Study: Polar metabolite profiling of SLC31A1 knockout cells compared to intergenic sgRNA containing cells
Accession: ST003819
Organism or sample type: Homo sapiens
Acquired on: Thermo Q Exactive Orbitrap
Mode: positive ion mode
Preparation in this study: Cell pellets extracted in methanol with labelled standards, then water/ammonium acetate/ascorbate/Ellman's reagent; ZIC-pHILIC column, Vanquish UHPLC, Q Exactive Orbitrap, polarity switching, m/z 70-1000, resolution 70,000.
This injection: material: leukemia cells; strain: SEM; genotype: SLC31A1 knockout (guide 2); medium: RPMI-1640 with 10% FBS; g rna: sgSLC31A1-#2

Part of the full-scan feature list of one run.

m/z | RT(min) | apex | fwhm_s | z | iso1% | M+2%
559.855 | 18.14 | 1.9e5 | 12 | - | - | -
248.931 | 18.14 | 1.8e5 | 13 | - | - | -
976.664 | 18.14 | 1.8e5 | 10 | - | - | -
464.856 | 18.14 | 1.8e5 | 17 | - | - | -
813.773 | 18.14 | 1.7e5 | 22 | - | - | -
739.311 | 18.14 | 1.3e5 | 15 | - | - | -
358.880 | 18.14 | 1.2e5 | 18 | - | - | -
128.913 | 18.16 | 9.8e5 | 7 | - | - | -
826.738 | 18.16 | 4.5e5 | 14 | - | - | -
425.867 | 18.16 | 3.3e5 | 13 | - | - | -
864.782 | 18.16 | 3.1e5 | 15 | - | - | -
539.847 | 18.16 | 3.0e5 | 14 | - | - | -
583.810 | 18.16 | 2.6e5 | 13 | - | - | -
550.838 | 18.16 | 2.5e5 | 14 | - | - | -
234.902 | 18.16 | 2.4e5 | 17 | - | - | -
274.890 | 18.16 | 2.3e5 | 18 | - | - | -
297.921 | 18.16 | 2.1e5 | 12 | - | - | -
862.809 | 18.16 | 1.6e5 | 14 | - | - | -
770.309 | 18.16 | 1.5e5 | 13 | - | - | -
497.855 | 18.16 | 1.5e5 | 15 | - | - | -
420.318 | 18.16 | 1.3e5 | 112 | - | - | -
466.855 | 18.16 | 1.2e5 | 18 | - | - | -
981.738 | 18.16 | 1.0e5 | 8 | - | - | -
128.961 | 18.18 | 6.6e5 | 10 | - | - | -
665.819 | 18.18 | 5.5e5 | 13 | - | - | -
274.935 | 18.18 | 3.2e5 | 18 | - | - | -
140.068 | 18.18 | 2.0e5 | 21 | - | - | -
135.102 | 18.18 | 2.0e5 | 115 | - | - | -
296.051 | 18.18 | 1.8e5 | 27 | - | - | -
105.042 | 18.18 | 1.6e5 | 25 | - | - | -
728.321 | 18.18 | 1.6e5 | 5 | - | - | -
773.755 | 18.18 | 1.3e5 | 10 | - | - | -
678.812 | 18.18 | 1.1e5 | 16 | - | - | -
448.850 | 18.20 | 3.6e5 | 18 | - | - | -
170.950 | 18.20 | 2.5e5 | 18 | - | - | -
84.964 | 18.20 | 2.3e5 | 7 | - | - | -
256.059 | 18.20 | 1.6e5 | 27 | - | - | -
418.871 | 18.20 | 1.1e5 | 23 | - | - | -
128.969 | 18.22 | 3.2e5 | 15 | - | - | -
128.936 | 18.22 | 2.8e5 | 15 | - | - | -
